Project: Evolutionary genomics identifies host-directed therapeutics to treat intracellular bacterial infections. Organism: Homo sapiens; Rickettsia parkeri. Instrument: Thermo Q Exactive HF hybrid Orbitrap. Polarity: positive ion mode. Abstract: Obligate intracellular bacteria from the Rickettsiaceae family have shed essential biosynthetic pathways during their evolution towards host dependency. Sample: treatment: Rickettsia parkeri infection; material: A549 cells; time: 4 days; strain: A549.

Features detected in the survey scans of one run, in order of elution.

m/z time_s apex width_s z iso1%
799.6782 606 5.6e6 6 1 53
1597.4284 606 1.8e6 6 1 60
482.4052 606 8.4e5 38 - -
934.7852 606 7.0e6 9 1 60
907.8445 607 2.3e6 9 - -
881.8263 607 1.3e6 5 - -
1437.0430 607 1.3e6 8 - -
610.5405 607 7.7e5 29 - -
1499.0689 607 6.9e6 7 1 80
521.4563 608 5.9e6 8 1 36
877.8045 608 5.2e6 11 - -
998.8167 608 4.4e6 14 1 79
523.4725 608 2.8e6 10 1 33
841.6693 608 2.5e6 8 1 67
820.2978 608 1.2e6 4 1 62
549.4878 608 9.1e6 11 - -
863.7872 608 2.9e6 9 - -
301.7873 608 2.6e6 3 - -
821.1538 608 1.1e6 7 - -
819.3921 608 7.3e5 8 - -
1435.0367 609 2.3e6 8 1 101
304.1752 609 9.2e5 9 - -
876.8000 609 9.5e6 12 - -
1501.0764 609 3.2e6 7 1 39
1444.0246 609 1.1e6 7 - -
551.4956 609 7.5e5 9 - -
893.8287 610 2.4e6 11 - -
1464.0612 610 1.5e6 7 - -
1467.0108 610 1.2e6 7 - -
1466.0043 610 8.2e5 6 - -
1461.0535 610 9.0e6 7 1 93
903.8199 610 6.5e6 11 - -
547.4722 611 6.3e6 9 1 37
867.6842 611 2.8e6 11 1 55
933.8579 611 2.3e6 10 - -
822.1700 611 8.4e5 8 - -
575.5034 611 8.3e6 13 1 44
550.4908 611 3.5e6 12 - -
846.3017 611 1.5e6 7 1 65
1078.9315 611 9.6e5 6 - -
884.7705 612 9.7e6 16 - -
1463.0592 612 4.5e6 7 - -
980.8057 612 2.9e6 5 1 82
847.2018 612 1.5e6 6 - -
845.3426 612 9.9e5 7 1 75
896.8231 612 9.6e5 8 - -
848.1930 612 7.9e5 7 - -
932.8551 612 9.3e6 11 - -
902.8170 613 9.4e6 11 - -
848.2076 613 8.9e5 6 - -
846.8292 613 3.3e6 4 - -
847.8534 613 2.1e6 9 - -
846.8778 613 1.4e6 8 - -
612.5566 613 7.7e5 4 - -
867.7632 613 7.5e5 4 - -
573.4884 614 2.0e6 9 - -
1077.9303 614 1.2e6 6 - -
1487.0675 614 1.2e6 7 1 87
846.9044 614 9.2e5 4 - -
885.7725 614 6.1e6 21 - -
960.8003 614 2.1e6 10 1 61
1051.9126 615 1.9e6 7 1 72
224.1757 615 9.0e5 19 - -
877.7262 615 8.8e6 17 1 59
1024.8316 615 3.9e6 5 1 53
928.7789 615 1.5e6 3 1 80
848.1532 615 1.3e6 7 - -
845.3363 615 1.1e6 2 - -
866.7597 615 9.9e5 8 - -
574.4915 615 9.4e5 10 - -
928.8308 616 4.7e6 19 1 65
846.6788 616 2.0e6 4 - -
893.6997 616 1.9e6 15 1 65
782.7243 616 1.7e6 10 - -
1050.8486 616 1.3e6 9 1 85
874.2322 616 8.4e5 6 - -
871.2890 616 7.9e5 5 - -
910.7861 616 7.2e6 15 - -
601.5192 616 1.7e6 11 1 55
752.7128 617 1.1e6 7 - -
901.7260 617 2.0e6 19 1 76
1454.0089 617 1.4e6 8 - -
1406.0126 617 2.0e6 5 1 69
1427.9921 617 1.8e6 6 1 78
1432.0252 617 1.7e6 8 - -
577.5193 618 2.4e6 8 - -
327.0079 618 1.1e6 5 - -
1053.8546 618 7.7e5 9 - -
873.2348 618 7.5e5 4 - -
993.8684 618 7.3e6 6 - -
927.7421 618 6.6e6 7 1 69
778.7289 618 2.6e6 10 1 55
852.7484 618 1.3e6 4 - -
664.5883 618 7.6e5 11 - -
809.7428 619 1.0e7 8 1 28
1433.0315 619 1.4e6 8 1 56
783.7265 619 1.3e6 7 - -
237.1957 619 1.3e6 6 2 30
986.8187 619 1.2e6 8 1 86
230.9428 619 1.2e6 6 - -
943.7154 619 1.2e6 7 1 73
1455.0114 619 1.1e6 8 1 74
230.9499 619 1.1e6 7 - -
551.5037 619 7.4e5 4 - -
230.6919 619 1.7e6 6 2 32
1004.8657 619 1.6e6 8 1 74
1032.8961 620 7.9e6 7 1 65
1018.8807 620 6.8e6 6 1 83
911.7898 620 4.9e6 15 - -
953.7579 620 4.3e6 8 1 72
978.8490 620 3.2e6 6 1 55
230.6992 620 1.6e6 7 - -
1460.0494 620 1.5e6 8 - -
853.7510 620 1.1e6 4 - -
874.2366 620 9.5e5 6 - -
480.2802 620 9.0e5 6 - -
237.4469 620 8.5e5 9 - -
1351.3738 620 7.8e5 4 1 85
751.5622 620 3.3e6 220 1 34
963.8178 620 3.2e6 19 1 67
989.8293 620 1.6e6 6 1 77
237.2032 620 1.4e6 7 2 26
1052.8534 620 1.2e6 12 - -
237.4537 620 8.7e5 8 - -
1478.0793 620 5.9e6 8 - -
837.7668 620 2.1e6 9 1 30
1044.8962 620 9.3e5 8 - -
610.5413 621 8.0e5 8 1 52
878.7613 622 6.1e6 7 1 69
1480.0211 622 3.3e6 7 1 81
1479.0842 622 1.9e6 7 - -
969.7317 622 1.2e6 8 - -
813.6937 622 7.8e5 7 - -
956.8071 622 7.7e6 5 1 65
1458.0431 622 3.5e6 8 1 98
804.7443 622 3.5e6 10 1 47
904.7777 622 3.1e6 10 - -
839.7099 622 1.7e6 10 1 57
438.3789 622 1.1e6 17 - -
1045.8999 623 8.0e5 8 - -
930.7922 623 3.9e6 5 1 63
905.7796 624 2.2e6 11 - -
1058.9109 624 1.1e6 12 1 83
488.4060 624 9.1e5 15 - -
1501.0861 624 2.0e6 7 1 93
878.7260 625 4.2e6 7 - -
301.7937 625 3.7e6 5 - -
954.8463 625 3.5e6 11 1 66
509.4929 625 1.5e6 5 - -
224.6920 625 1.4e6 12 2 29
224.9497 625 1.0e6 14 - -
920.7193 625 1.0e6 6 1 67
868.7761 625 9.2e5 6 1 55
979.7725 625 8.9e5 9 - -
329.0050 625 8.0e5 20 - -
865.7259 625 2.5e6 7 1 65
937.8044 626 4.2e6 17 - -
941.8325 626 9.6e5 12 - -
988.8323 626 8.7e5 8 - -
969.8683 626 7.6e6 12 - -
859.7161 626 1.7e6 4 - -
938.8580 626 1.6e6 4 1 62
224.6990 626 1.6e6 11 - -
919.7159 626 1.6e6 7 - -
1028.8526 626 1.2e6 10 - -
224.9431 626 9.4e5 14 - -
1008.8949 627 6.2e6 9 1 79
301.7990 627 1.1e6 3 - -
903.7420 627 9.9e6 8 1 54
936.8008 627 6.0e6 17 - -
994.8800 627 5.8e6 11 1 78
898.8902 627 1.2e6 8 - -
1464.0713 627 8.4e5 7 - -
929.7578 628 6.0e6 6 1 55
885.7312 628 4.5e6 5 - -
964.8708 628 3.4e6 6 1 74
828.7460 628 1.5e6 5 - -
891.7416 628 1.4e6 6 - -
945.7295 628 9.1e5 6 - -
231.2028 628 7.9e5 10 - -
742.6505 628 2.2e6 4 1 59
716.6348 628 2.0e6 3 1 49
956.7717 628 1.1e6 2 - -
1000.8327 628 6.5e6 12 1 82
982.8217 628 2.9e6 6 - -
548.5042 628 2.8e6 3 - -
369.3517 629 6.3e6 5 1 29
801.6941 629 1.5e6 4 - -
911.7459 629 1.3e6 5 - -
990.8868 629 1.2e6 7 1 78
913.8913 629 5.0e6 5 1 68
535.5088 629 2.6e6 8 1 46
1263.1723 629 1.7e6 4 - -
561.5245 629 1.0e6 5 - -
857.8281 629 9.3e5 5 - -
612.5566 629 9.0e5 11 - -
899.8751 630 6.7e6 5 1 57
983.8256 630 2.5e6 5 1 61
881.8302 630 1.9e6 6 - -
843.8151 630 1.0e6 1 - -
